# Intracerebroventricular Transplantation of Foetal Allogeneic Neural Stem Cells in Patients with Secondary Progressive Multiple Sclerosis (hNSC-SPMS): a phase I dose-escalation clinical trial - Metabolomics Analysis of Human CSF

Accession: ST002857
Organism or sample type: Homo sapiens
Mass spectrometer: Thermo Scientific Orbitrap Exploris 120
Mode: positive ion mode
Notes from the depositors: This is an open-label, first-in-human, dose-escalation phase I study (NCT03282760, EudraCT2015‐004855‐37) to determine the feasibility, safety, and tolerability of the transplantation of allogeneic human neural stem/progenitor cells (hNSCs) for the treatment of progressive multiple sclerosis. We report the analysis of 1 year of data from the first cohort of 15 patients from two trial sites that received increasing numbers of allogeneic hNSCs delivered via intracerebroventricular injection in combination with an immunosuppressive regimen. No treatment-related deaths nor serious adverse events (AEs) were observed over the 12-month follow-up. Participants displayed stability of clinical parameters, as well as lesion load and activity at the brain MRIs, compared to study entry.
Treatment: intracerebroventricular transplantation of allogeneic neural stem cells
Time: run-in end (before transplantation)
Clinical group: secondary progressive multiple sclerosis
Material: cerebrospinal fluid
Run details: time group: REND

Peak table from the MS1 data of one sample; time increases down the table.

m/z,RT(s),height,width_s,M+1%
159.9692,141,6.8e4,3,-
319.2244,141,6.2e4,7,-
397.2010,141,3.9e5,1,27
440.2432,141,2.3e5,1,-
263.1278,141,1.1e5,1,-
197.1537,141,6.5e4,1,-
508.8567,141,5.5e4,5,-
80.0495,141,2.3e5,6,-
431.2981,141,6.3e4,1,-
209.1536,142,4.1e5,1,-
314.3418,142,2.7e5,5,-
387.2718,142,1.7e5,1,-
579.1057,142,4.4e4,3,34
343.2456,142,3.2e5,1,-
243.1356,142,1.7e5,1,-
211.1094,142,9.3e4,1,-
639.1061,142,8.6e4,2,-
338.2901,142,4.5e4,1,-
267.1720,142,5.4e5,1,12
299.2193,142,4.4e5,1,14
249.1850,142,2.5e5,1,16
330.1805,142,1.2e5,1,-
83.0605,142,9.9e4,1,-
312.2298,142,6.3e4,1,-
556.8601,142,6.1e4,8,-
431.3156,142,5.3e4,1,-
855.2069,143,5.2e4,5,69
241.1774,143,4.1e5,1,-
235.1693,143,3.4e5,1,-
488.8726,143,8.7e4,14,-
219.1955,143,8.6e4,1,-
796.2048,143,8.1e4,3,-
407.1830,143,6.1e4,2,-
315.3451,143,5.7e4,6,-
343.2243,143,4.5e4,1,-
577.1059,143,3.8e4,3,47
355.2844,143,2.5e5,1,-
487.0921,143,2.0e5,2,35
381.2613,143,1.1e5,1,23
277.1799,143,6.2e4,1,-
335.2193,143,6.1e4,3,24
349.2350,143,5.3e4,2,-
947.1775,143,3.5e4,2,60
931.2041,143,5.6e5,5,86
637.1091,143,2.6e5,2,55
188.0004,143,7.7e4,1,-
561.1281,143,6.8e4,33,35
357.3000,144,3.4e5,1,29
339.2895,144,8.0e4,1,-
375.3106,144,7.3e4,1,-
533.2675,144,5.8e4,1,-
601.2549,144,5.3e4,1,-
669.2429,144,4.6e4,2,-
632.1540,144,3.9e4,1,-
533.0006,144,3.8e4,2,-
465.2801,144,2.4e5,2,26
167.0554,144,6.6e5,1,-
365.1360,144,5.7e5,2,18
355.0700,144,5.5e5,1,20
298.0819,144,5.1e5,1,8
417.3452,144,4.8e5,1,28
443.0313,144,4.4e5,1,25
149.0448,144,4.2e5,1,-
406.1386,144,3.9e5,2,22
415.0874,144,3.7e5,1,13
190.0713,144,3.3e5,1,-
135.0030,144,2.8e5,1,-
433.0756,144,2.5e5,1,24
427.0678,144,2.1e5,2,29
224.0633,144,2.1e5,1,-
299.0618,144,2.0e5,1,-
741.1957,144,1.8e5,1,59
465.0133,144,1.7e5,2,27
281.0509,144,1.4e5,1,-
547.0699,144,1.2e5,1,28
396.0703,144,1.1e5,1,-
248.0589,144,9.1e4,1,-
375.0947,144,8.2e4,1,-
469.0525,144,8.0e4,1,-
393.1053,144,6.3e4,1,-
322.0778,144,6.3e4,2,-
168.0550,144,6.1e4,1,-
600.9883,144,5.6e4,2,-
683.0438,144,5.1e4,1,-
338.1089,144,4.3e4,1,-
73.0465,144,4.1e4,1,-
431.1336,144,4.0e4,1,-
150.0444,144,3.6e4,2,-
124.0871,144,6.0e5,1,-
113.0711,144,5.6e5,1,-
83.0605,144,2.8e5,2,-
87.0918,144,1.7e5,1,-
395.3633,144,1.3e5,2,21
163.0978,144,9.7e4,1,-
445.2562,144,7.9e4,2,-
209.1536,144,7.7e4,1,-
101.0712,144,6.3e4,2,-
242.5325,144,6.1e4,2,-
692.8350,144,5.8e4,5,-
95.0605,144,5.2e4,2,-
